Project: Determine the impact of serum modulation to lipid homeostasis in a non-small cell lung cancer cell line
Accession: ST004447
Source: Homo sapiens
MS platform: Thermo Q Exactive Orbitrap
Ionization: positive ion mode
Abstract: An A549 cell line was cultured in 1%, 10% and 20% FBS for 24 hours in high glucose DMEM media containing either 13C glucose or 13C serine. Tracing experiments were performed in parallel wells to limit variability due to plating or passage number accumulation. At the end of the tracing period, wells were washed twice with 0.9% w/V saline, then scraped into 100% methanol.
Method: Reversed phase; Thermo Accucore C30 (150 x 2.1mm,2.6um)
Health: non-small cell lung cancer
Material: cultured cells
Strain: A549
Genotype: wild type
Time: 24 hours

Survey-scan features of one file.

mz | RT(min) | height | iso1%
611.615 | 19.16 | 1.3e6 | 29
768.587 | 19.17 | 2.0e6 | 43
599.575 | 19.17 | 1.5e6 | 41
601.581 | 19.17 | 1.3e6 | 29
609.608 | 19.17 | 1.2e6 | 39
613.550 | 19.18 | 1.2e6 | 34
1369.381 | 19.19 | 1.4e6 | 113
625.590 | 19.19 | 1.2e6 | 36
796.621 | 19.25 | 5.0e6 | -
799.632 | 19.25 | 2.2e6 | -
599.610 | 19.26 | 3.5e6 | 38
581.599 | 19.27 | 1.7e6 | 38
770.570 | 19.28 | 5.0e6 | 41
797.624 | 19.28 | 2.2e6 | -
794.708 | 19.30 | 6.9e6 | 68
785.654 | 19.31 | 3.2e6 | 40
781.665 | 19.32 | 5.3e6 | 36
771.630 | 19.32 | 2.2e6 | -
822.636 | 19.32 | 1.2e6 | -
814.631 | 19.33 | 2.0e7 | 51
817.641 | 19.33 | 1.5e7 | 48
762.601 | 19.33 | 8.7e6 | 42
777.651 | 19.33 | 7.9e6 | 50
765.611 | 19.33 | 6.7e6 | 42
789.691 | 19.33 | 5.2e6 | 45
787.685 | 19.33 | 4.7e6 | 46
775.643 | 19.33 | 4.6e6 | 69
793.703 | 19.33 | 3.8e6 | -
774.641 | 19.33 | 2.2e6 | -
785.677 | 19.34 | 3.0e6 | 65
773.637 | 19.34 | 2.1e6 | -
829.681 | 19.35 | 2.9e6 | 66
826.671 | 19.35 | 1.3e6 | -
831.688 | 19.36 | 3.3e6 | 55
827.674 | 19.36 | 2.0e6 | -
828.677 | 19.36 | 1.9e6 | -
825.667 | 19.36 | 1.3e6 | -
788.617 | 19.37 | 6.4e7 | 49
791.626 | 19.37 | 4.9e7 | 49
803.666 | 19.37 | 3.0e7 | 67
801.659 | 19.37 | 2.3e7 | -
807.679 | 19.37 | 2.3e7 | 36
802.662 | 19.37 | 2.0e7 | -
800.656 | 19.37 | 1.5e7 | -
799.652 | 19.37 | 1.4e7 | -
798.649 | 19.37 | 1.0e7 | -
797.646 | 19.37 | 7.4e6 | -
815.705 | 19.37 | 6.3e6 | 54
813.699 | 19.37 | 5.3e6 | 61
811.691 | 19.37 | 4.6e6 | 59
821.725 | 19.37 | 4.5e6 | 31
820.722 | 19.37 | 2.5e6 | -
810.597 | 19.37 | 2.3e6 | 52
835.701 | 19.37 | 1.9e6 | -
813.607 | 19.37 | 1.6e6 | -
772.586 | 19.38 | 1.4e6 | 54
819.718 | 19.40 | 5.7e6 | -
818.715 | 19.40 | 3.1e6 | -
811.668 | 19.41 | 9.7e6 | 48
746.570 | 19.42 | 3.5e7 | 45
749.580 | 19.42 | 7.1e6 | 40
758.607 | 19.42 | 5.3e6 | 65
761.619 | 19.42 | 3.2e6 | 61
760.616 | 19.42 | 3.0e6 | -
605.550 | 19.42 | 2.0e6 | 33
756.602 | 19.42 | 1.5e6 | -
757.606 | 19.42 | 1.4e6 | -
765.632 | 19.42 | 1.4e6 | -
768.551 | 19.43 | 2.3e6 | 51
832.240 | 19.45 | 3.2e7 | 79
754.574 | 19.47 | 2.8e6 | 45
716.559 | 19.49 | 1.2e6 | 44
568.534 | 19.58 | 1.4e6 | 31
603.572 | 19.59 | 8.0e6 | 38
608.528 | 19.59 | 3.9e6 | 35
565.569 | 19.69 | 9.2e6 | 39
754.576 | 19.69 | 1.5e6 | 42
799.670 | 19.72 | 2.3e6 | 42
906.261 | 19.83 | 2.4e7 | 91
730.576 | 19.85 | 9.7e6 | 44
733.585 | 19.85 | 2.7e6 | 35
772.622 | 19.89 | 1.6e7 | 51
660.559 | 19.89 | 2.7e6 | 40
655.604 | 19.90 | 9.6e6 | 44
613.631 | 19.92 | 2.3e6 | 32
611.625 | 19.92 | 2.3e6 | 37
615.638 | 19.92 | 1.9e6 | 24
638.574 | 19.92 | 1.5e6 | 40
601.591 | 19.92 | 1.4e6 | 34
326.317 | 19.92 | 1.2e6 | 28
627.607 | 19.93 | 6.0e6 | 39
625.600 | 19.93 | 4.6e6 | 54
615.567 | 19.93 | 3.6e6 | 32
631.620 | 19.93 | 3.1e6 | 26
342.299 | 19.93 | 2.7e6 | 20
623.594 | 19.93 | 2.6e6 | -
639.647 | 19.93 | 2.4e6 | 41
637.640 | 19.93 | 2.0e6 | 47
624.597 | 19.93 | 1.7e6 | -
609.618 | 19.93 | 1.6e6 | 46
328.324 | 19.93 | 1.6e6 | 17
603.598 | 19.93 | 1.5e6 | 26
635.633 | 19.93 | 1.5e6 | 55
330.331 | 19.93 | 1.2e6 | -
316.284 | 19.93 | 1.2e6 | 15
621.586 | 19.94 | 1.2e6 | -
641.582 | 19.95 | 3.8e6 | 32
612.557 | 19.95 | 2.6e6 | 35
643.660 | 19.95 | 1.7e6 | 26
653.622 | 19.96 | 1.7e6 | 42
657.635 | 19.96 | 1.3e6 | 28
627.641 | 20.01 | 8.1e6 | 43
609.631 | 20.01 | 3.4e6 | 40
649.623 | 20.01 | 2.2e6 | 40
789.688 | 20.03 | 1.7e6 | 45
763.672 | 20.04 | 1.9e6 | 42
751.632 | 20.04 | 1.9e6 | 42
767.685 | 20.04 | 1.2e6 | 35
813.685 | 20.05 | 7.3e7 | 54
774.636 | 20.05 | 1.3e7 | 48
822.740 | 20.05 | 7.6e6 | 45
777.647 | 20.05 | 6.5e6 | 39
817.698 | 20.05 | 6.5e6 | 38
748.622 | 20.05 | 4.1e6 | 38
827.731 | 20.05 | 3.7e6 | 44
825.724 | 20.05 | 3.2e6 | 51
831.744 | 20.05 | 2.3e6 | 42
821.710 | 20.05 | 2.1e6 | 41
761.666 | 20.05 | 1.6e6 | -
787.681 | 20.05 | 1.5e6 | 51
835.666 | 20.06 | 5.3e6 | 51
681.619 | 20.08 | 3.9e6 | 40
548.504 | 20.12 | 2.6e6 | 32
842.663 | 20.13 | 1.2e6 | -
980.279 | 20.17 | 1.8e7 | 94
809.652 | 20.19 | 1.2e6 | 46
787.670 | 20.20 | 1.9e7 | 47
816.648 | 20.22 | 1.6e6 | -
596.567 | 20.30 | 1.8e6 | 37
631.604 | 20.31 | 1.2e7 | 41
636.559 | 20.31 | 4.8e6 | 39
815.700 | 20.35 | 8.9e6 | 41
1054.300 | 20.46 | 1.3e7 | 100
593.599 | 20.46 | 7.8e6 | 43
789.686 | 20.51 | 2.8e6 | 39
508.546 | 20.55 | 1.5e6 | 36
801.685 | 20.61 | 3.2e6 | -
831.696 | 20.61 | 2.3e6 | 47
828.694 | 20.64 | 5.6e6 | 48
834.713 | 20.64 | 2.1e6 | 45
802.688 | 20.64 | 1.5e6 | 36
614.572 | 20.65 | 1.7e6 | 39
657.645 | 20.67 | 1.3e6 | 36
655.673 | 20.69 | 1.2e7 | 46
637.663 | 20.69 | 4.9e6 | 40
677.655 | 20.70 | 3.2e6 | 38
648.629 | 20.71 | 1.9e6 | 41
1128.318 | 20.74 | 1.1e7 | 107
841.716 | 20.87 | 2.1e6 | 45
815.701 | 20.95 | 3.0e7 | 53
825.733 | 20.95 | 1.2e6 | 50
819.713 | 20.96 | 2.1e6 | 46
837.682 | 20.96 | 2.0e6 | 52
829.747 | 20.96 | 1.7e6 | 49
833.760 | 20.96 | 1.6e6 | 46
827.740 | 20.96 | 1.5e6 | 50
1202.335 | 20.97 | 1.0e7 | 116
509.475 | 21.01 | 1.6e6 | -
1276.355 | 21.18 | 8.5e6 | -
1277.355 | 21.19 | 1.1e7 | 108
536.577 | 21.21 | 1.5e6 | 37
565.604 | 21.30 | 2.4e6 | 34
642.603 | 21.30 | 1.6e6 | 39
1351.374 | 21.39 | 8.9e6 | 108
1350.373 | 21.39 | 6.2e6 | -
573.251 | 21.43 | 2.8e6 | -
650.644 | 21.46 | 1.4e6 | 42
699.595 | 21.56 | 2.8e7 | 47
721.577 | 21.57 | 4.9e6 | 40
584.561 | 21.85 | 1.6e6 | 38
882.734 | 21.98 | 2.4e6 | 57
731.692 | 22.17 | 9.9e6 | 48
757.707 | 22.18 | 2.0e7 | 50
762.662 | 22.19 | 2.6e6 | 45
785.738 | 22.77 | 2.6e7 | 53
790.693 | 22.77 | 3.3e6 | 47
923.780 | 22.78 | 2.1e6 | 56
920.769 | 22.78 | 1.4e6 | 64
894.754 | 22.81 | 1.5e6 | 62
897.764 | 22.81 | 1.4e6 | 57
880.718 | 22.82 | 5.4e6 | 61
768.707 | 23.20 | 1.2e6 | 47
951.811 | 23.42 | 5.9e6 | 60
948.801 | 23.42 | 4.8e6 | 62
922.785 | 23.45 | 6.6e6 | 59
935.828 | 23.45 | 3.3e6 | 60
939.842 | 23.45 | 2.9e6 | 47
933.822 | 23.45 | 2.2e6 | 72
925.795 | 23.46 | 6.2e6 | 55
931.815 | 23.46 | 1.3e6 | 85
